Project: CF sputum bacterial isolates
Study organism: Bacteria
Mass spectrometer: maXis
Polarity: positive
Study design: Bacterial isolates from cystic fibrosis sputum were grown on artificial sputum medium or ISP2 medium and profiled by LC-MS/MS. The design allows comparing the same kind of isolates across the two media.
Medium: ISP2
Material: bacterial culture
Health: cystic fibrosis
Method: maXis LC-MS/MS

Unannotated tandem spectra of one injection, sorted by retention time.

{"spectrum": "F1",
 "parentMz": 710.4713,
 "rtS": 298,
 "mz": [437.190,438.195,296.254,439.195,327.268,298.203,424.238,557.804,436.188,216.058],
 "int": [1000,246,130,85,71,66,66,66,65,63]}

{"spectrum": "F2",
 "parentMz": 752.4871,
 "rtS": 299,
 "mz": [266.147,340.278,437.191,267.151,284.154,184.065,341.281,244.169,342.280,509.312],
 "int": [1000,508,159,150,144,113,81,71,59,57]}

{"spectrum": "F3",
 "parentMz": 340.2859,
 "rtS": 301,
 "mz": [240.226,270.078,224.092,160.058,180.925,153.120,154.969,241.140,246.905,183.169],
 "int": [1000,436,405,362,362,350,350,350,350,331]}

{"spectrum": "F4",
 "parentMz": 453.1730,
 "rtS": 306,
 "mz": [300.289,272.199,300.157,450.377,270.179,301.165,301.287,451.379,389.333,273.201],
 "int": [1000,787,668,591,562,392,366,340,319,311]}

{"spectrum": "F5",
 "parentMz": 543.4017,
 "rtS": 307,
 "mz": [272.197,270.181,273.200,271.184,288.191,284.198,274.204,286.175,258.183,274.174],
 "int": [1000,489,278,139,108,78,70,68,55,52]}

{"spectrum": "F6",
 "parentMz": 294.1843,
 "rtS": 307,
 "mz": [159.061,172.071,185.077,198.084,292.164,196.071,173.072,184.071,209.079,170.054],
 "int": [1000,993,524,385,382,368,333,326,299,240]}

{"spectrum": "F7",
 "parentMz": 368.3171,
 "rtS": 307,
 "mz": [272.197,270.181,245.099,291.141,185.029,107.927,259.896,197.031,232.922,184.051],
 "int": [1000,294,251,237,233,222,219,215,215,204]}

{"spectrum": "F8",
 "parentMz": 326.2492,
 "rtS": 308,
 "mz": [326.245,172.069,159.064,237.096,198.087,173.077,184.072,190.029,324.231,196.075],
 "int": [1000,418,365,288,239,236,210,142,126,122]}

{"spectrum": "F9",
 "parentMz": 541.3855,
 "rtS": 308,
 "mz": [272.197,270.180,271.182,273.200,284.196,258.179,288.284,286.174,274.173,272.157],
 "int": [1000,788,222,185,111,76,71,54,40,39]}

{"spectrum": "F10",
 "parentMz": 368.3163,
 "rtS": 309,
 "mz": [272.200,270.178,271.187,335.971,184.832,289.124,112.983,164.971,341.173,348.191],
 "int": [1000,543,329,208,198,192,188,166,166,166]}

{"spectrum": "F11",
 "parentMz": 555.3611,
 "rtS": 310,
 "mz": [286.175,272.196,298.212,270.180,284.196,288.192,299.213,288.286,271.187,285.197],
 "int": [1000,953,587,575,559,549,427,306,300,252]}

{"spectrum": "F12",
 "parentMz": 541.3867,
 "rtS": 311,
 "mz": [272.197,270.181,271.184,273.200,258.183,274.176,286.178,284.199,270.224,272.160],
 "int": [1000,784,221,158,74,60,51,49,39,39]}

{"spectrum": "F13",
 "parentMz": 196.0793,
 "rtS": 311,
 "mz": [105.880,146.055,139.025,139.857,134.941,189.007,137.024,167.029,132.033,86.032],
 "int": [1000,841,826,768,739,739,725,725,710,681]}

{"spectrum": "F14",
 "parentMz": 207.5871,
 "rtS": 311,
 "mz": [128.982,176.822,152.952,138.849,160.108,147.020,136.011,132.034,133.041,175.974],
 "int": [1000,1000,953,922,891,875,844,703,703,688]}

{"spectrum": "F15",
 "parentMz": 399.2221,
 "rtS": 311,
 "mz": [298.210,338.336,263.191,286.199,301.199,230.143,353.038,243.038,282.980,230.127],
 "int": [1000,436,360,355,355,333,328,323,306,296]}

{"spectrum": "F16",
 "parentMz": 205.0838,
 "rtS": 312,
 "mz": [132.035,135.026,154.840,160.033,85.115,105.030,186.934,133.091,158.036,164.001],
 "int": [1000,639,629,619,546,536,526,505,474,464]}

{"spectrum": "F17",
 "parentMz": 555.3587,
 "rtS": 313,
 "mz": [270.180,286.176,272.196,298.214,284.197,256.166,285.198,357.182,288.287,288.189],
 "int": [1000,463,444,396,329,278,273,174,173,172]}

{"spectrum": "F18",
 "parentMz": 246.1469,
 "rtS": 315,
 "mz": [159.062,244.165,175.057,172.070,160.066,173.077,177.060,188.063,130.058,176.062],
 "int": [1000,587,278,201,164,156,122,118,113,87]}

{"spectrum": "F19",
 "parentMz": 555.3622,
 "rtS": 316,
 "mz": [272.198,270.182,284.195,286.176,298.211,258.180,288.191,288.282,357.182,211.125],
 "int": [1000,785,534,512,508,492,450,352,276,208]}

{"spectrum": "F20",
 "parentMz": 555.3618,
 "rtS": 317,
 "mz": [298.213,272.198,270.181,299.216,294.180,258.181,286.177,296.192,284.201,282.144],
 "int": [1000,278,246,207,154,140,138,130,122,115]}

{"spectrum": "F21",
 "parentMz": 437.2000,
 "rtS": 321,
 "mz": [258.181,303.121,131.054,259.185,163.866,281.102,242.151,247.008,384.978,434.403],
 "int": [1000,258,181,181,156,156,147,147,142,142]}

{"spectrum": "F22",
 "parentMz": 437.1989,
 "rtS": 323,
 "mz": [303.112,211.082,258.180,435.312,121.092,419.314,219.166,306.089,361.140,352.179],
 "int": [1000,646,577,517,500,491,474,474,474,466]}

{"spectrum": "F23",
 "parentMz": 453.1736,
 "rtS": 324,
 "mz": [274.174,272.201,208.182,185.002,199.125,285.102,313.269,98.980,261.096,124.017],
 "int": [1000,750,351,319,292,287,287,282,282,277]}

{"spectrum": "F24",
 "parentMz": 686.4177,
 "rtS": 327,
 "mz": [272.196,270.181,271.184,274.176,273.200,274.207,400.226,399.213,209.957,420.354],
 "int": [1000,463,227,165,149,52,51,31,31,31]}

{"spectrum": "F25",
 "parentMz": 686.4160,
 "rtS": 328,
 "mz": [272.198,270.181,273.198,271.184,274.175,412.339,271.917,66.057,102.114,174.946],
 "int": [1000,755,317,136,50,45,39,35,35,35]}

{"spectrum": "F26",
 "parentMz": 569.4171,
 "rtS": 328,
 "mz": [298.212,272.195,270.181,299.216,284.198,302.304,273.198,286.177,300.229,296.192],
 "int": [1000,821,356,267,254,244,221,165,145,117]}

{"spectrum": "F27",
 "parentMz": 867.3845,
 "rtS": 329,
 "mz": [453.165,454.167,286.175,456.174,402.705,453.086,295.180,576.318,270.180,356.298],
 "int": [1000,617,175,160,126,125,123,111,107,107]}

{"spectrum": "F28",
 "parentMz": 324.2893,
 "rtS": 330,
 "mz": [159.062,172.070,198.085,185.078,184.069,310.308,186.089,160.063,212.061,149.014],
 "int": [1000,974,685,576,496,420,359,283,264,250]}

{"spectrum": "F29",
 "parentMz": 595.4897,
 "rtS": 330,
 "mz": [324.284,325.288,292.162,294.178,298.212,302.300,270.181,286.179,299.219,324.231],
 "int": [1000,232,175,85,81,79,61,55,55,53]}

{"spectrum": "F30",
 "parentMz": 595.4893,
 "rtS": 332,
 "mz": [324.283,325.286,298.215,270.180,292.160,299.213,294.181,293.171,326.233,187.103],
 "int": [1000,463,283,254,239,199,197,193,189,180]}

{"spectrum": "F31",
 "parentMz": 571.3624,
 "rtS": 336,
 "mz": [286.176,298.212,270.180,272.198,288.192,284.198,287.181,299.215,271.184,300.227],
 "int": [1000,494,305,300,204,182,181,181,139,106]}

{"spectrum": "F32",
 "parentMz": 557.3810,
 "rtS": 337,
 "mz": [270.181,272.196,286.176,288.192,284.196,271.183,555.345,287.180,273.201,289.196],
 "int": [1000,772,671,520,339,289,199,161,152,109]}

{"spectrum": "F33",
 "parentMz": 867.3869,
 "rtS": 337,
 "mz": [453.165,454.169,455.171,363.214,314.203,527.308,456.172,310.171,477.029,437.187],
 "int": [1000,266,154,108,70,53,50,48,48,46]}

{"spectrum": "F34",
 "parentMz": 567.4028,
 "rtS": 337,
 "mz": [298.213,270.180,272.195,299.216,295.184,294.176,271.184,273.198,300.231,284.195],
 "int": [1000,468,458,255,167,149,124,104,102,100]}

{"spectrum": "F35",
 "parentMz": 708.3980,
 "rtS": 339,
 "mz": [437.191,438.195,439.195,298.213,440.369,171.143,271.299,345.842,339.299,250.987],
 "int": [1000,345,128,125,111,56,54,51,51,49]}

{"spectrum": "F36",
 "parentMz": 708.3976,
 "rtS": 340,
 "mz": [437.193,438.196,298.216,439.199,440.375,292.159,400.218,127.105,110.029,330.350],
 "int": [1000,242,110,88,84,72,57,52,51,51]}

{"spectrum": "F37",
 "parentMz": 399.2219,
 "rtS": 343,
 "mz": [338.338,339.347,340.350,159.025,160.005,237.064,128.983,165.127,221.062,227.095],
 "int": [1000,676,494,396,374,374,324,324,324,324]}

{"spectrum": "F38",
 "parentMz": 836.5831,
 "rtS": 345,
 "mz": [294.179,295.182,292.162,312.188,565.370,272.196,566.377,293.169,273.201,296.185],
 "int": [1000,208,182,107,71,55,52,46,29,28]}

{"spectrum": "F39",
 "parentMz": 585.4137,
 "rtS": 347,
 "mz": [298.211,288.190,316.317,300.226,289.194,299.216,272.198,314.205,296.196,300.191],
 "int": [1000,635,478,385,235,218,208,191,140,122]}

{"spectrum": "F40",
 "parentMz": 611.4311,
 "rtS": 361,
 "mz": [298.212,314.206,312.226,299.215,315.210,313.234,296.195,300.224,310.209,431.162],
 "int": [1000,549,190,167,104,71,65,42,35,34]}

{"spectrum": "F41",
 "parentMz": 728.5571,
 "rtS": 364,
 "mz": [399.214,400.218,401.219,313.178,159.004,437.189,314.204,437.341,330.331,353.311],
 "int": [1000,152,139,84,83,63,58,43,41,41]}

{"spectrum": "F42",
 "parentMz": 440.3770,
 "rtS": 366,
 "mz": [179.099,149.094,227.023,329.150,212.087,265.104,313.213,270.035,285.297,104.993],
 "int": [1000,833,769,718,705,666,666,653,641,628]}

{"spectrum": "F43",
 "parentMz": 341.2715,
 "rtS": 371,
 "mz": [159.062,175.057,172.070,184.068,200.100,153.046,153.123,197.070,324.227,198.087],
 "int": [1000,737,682,612,596,557,486,333,325,298]}

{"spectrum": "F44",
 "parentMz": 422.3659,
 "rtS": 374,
 "mz": [211.076,420.278,229.983,168.982,107.046,153.049,186.046,322.313,381.186,186.225],
 "int": [1000,974,936,923,897,859,859,782,718,693]}

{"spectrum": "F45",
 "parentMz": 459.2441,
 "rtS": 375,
 "mz": [169.040,342.261,219.026,286.194,347.149,313.175,230.133,227.086,457.357,139.105],
 "int": [1000,480,333,288,278,258,235,220,203,188]}

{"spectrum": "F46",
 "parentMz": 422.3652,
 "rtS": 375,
 "mz": [422.360,187.021,233.101,293.127,354.898,176.016,382.017,153.046,351.093,382.281],
 "int": [1000,126,126,124,124,120,118,116,116,109]}

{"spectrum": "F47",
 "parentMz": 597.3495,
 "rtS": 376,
 "mz": [314.207,312.226,561.286,147.058,300.226,313.234,129.048,315.209,252.055,239.234],
 "int": [1000,917,825,742,650,622,562,387,383,369]}

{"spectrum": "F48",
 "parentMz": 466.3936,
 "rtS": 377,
 "mz": [153.123,227.086,97.061,208.047,365.147,206.058,430.947,74.094,129.046,94.917],
 "int": [1000,491,394,394,383,372,360,354,343,337]}

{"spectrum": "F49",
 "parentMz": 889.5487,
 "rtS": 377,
 "mz": [527.318,528.322,385.195,529.319,530.323,399.216,360.279,387.300,387.195,400.213],
 "int": [1000,539,215,198,136,130,123,108,99,91]}

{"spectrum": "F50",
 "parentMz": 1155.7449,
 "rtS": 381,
 "mz": [359.278,171.133,360.279,257.097,293.118,135.116,189.142,342.269,221.073,341.271],
 "int": [1000,301,283,195,195,143,140,129,111,103]}

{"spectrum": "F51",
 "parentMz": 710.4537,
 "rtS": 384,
 "mz": [399.215,313.177,400.221,159.005,401.214,312.227,314.177,402.393,399.104,320.295],
 "int": [1000,410,296,255,140,97,62,62,59,52]}

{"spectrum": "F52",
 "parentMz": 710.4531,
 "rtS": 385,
 "mz": [399.215,313.176,263.192,159.002,401.216,400.220,561.298,314.179,310.213,335.206],
 "int": [1000,322,164,121,118,104,82,75,71,69]}

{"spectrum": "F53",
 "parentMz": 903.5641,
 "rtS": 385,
 "mz": [527.318,399.215,528.318,400.216,541.325,553.333,401.217,576.252,544.521,717.359],
 "int": [1000,774,357,323,299,166,150,131,120,116]}

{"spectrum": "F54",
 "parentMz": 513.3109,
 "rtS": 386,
 "mz": [367.242,343.169,349.061,357.183,197.108,368.245,350.061,402.071,260.165,105.001],
 "int": [1000,570,529,403,373,367,362,266,244,194]}

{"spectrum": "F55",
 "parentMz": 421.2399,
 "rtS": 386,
 "mz": [146.976,321.139,221.052,211.075,322.140,419.269,340.104,384.841,180.968,251.074],
 "int": [1000,510,428,352,307,293,231,231,221,210]}

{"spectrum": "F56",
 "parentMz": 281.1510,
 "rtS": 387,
 "mz": [245.101,256.268,264.998,109.092,203.090,227.088,120.016,209.131,173.074,111.074],
 "int": [1000,962,786,763,626,565,504,473,458,435]}

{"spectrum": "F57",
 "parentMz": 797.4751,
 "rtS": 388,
 "mz": [421.230,399.214,422.232,184.065,400.215,424.372,422.361,527.315,423.232,558.312],
 "int": [1000,270,245,127,99,72,49,44,41,40]}

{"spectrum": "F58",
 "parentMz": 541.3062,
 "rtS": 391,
 "mz": [353.227,129.046,260.157,211.126,291.228,400.197,395.275,151.030,227.086,305.121],
 "int": [1000,819,649,559,489,484,452,447,447,425]}

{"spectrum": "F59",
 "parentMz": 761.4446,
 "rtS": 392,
 "mz": [399.212,385.197,400.218,401.166,313.175,419.173,401.210,386.202,159.002,314.178],
 "int": [1000,318,289,254,225,137,123,85,80,70]}

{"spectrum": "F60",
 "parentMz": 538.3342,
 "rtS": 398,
 "mz": [185.152,189.070,184.069,129.047,171.129,535.311,172.068,153.122,73.090,211.141],
 "int": [1000,982,947,825,781,649,605,562,544,544]}
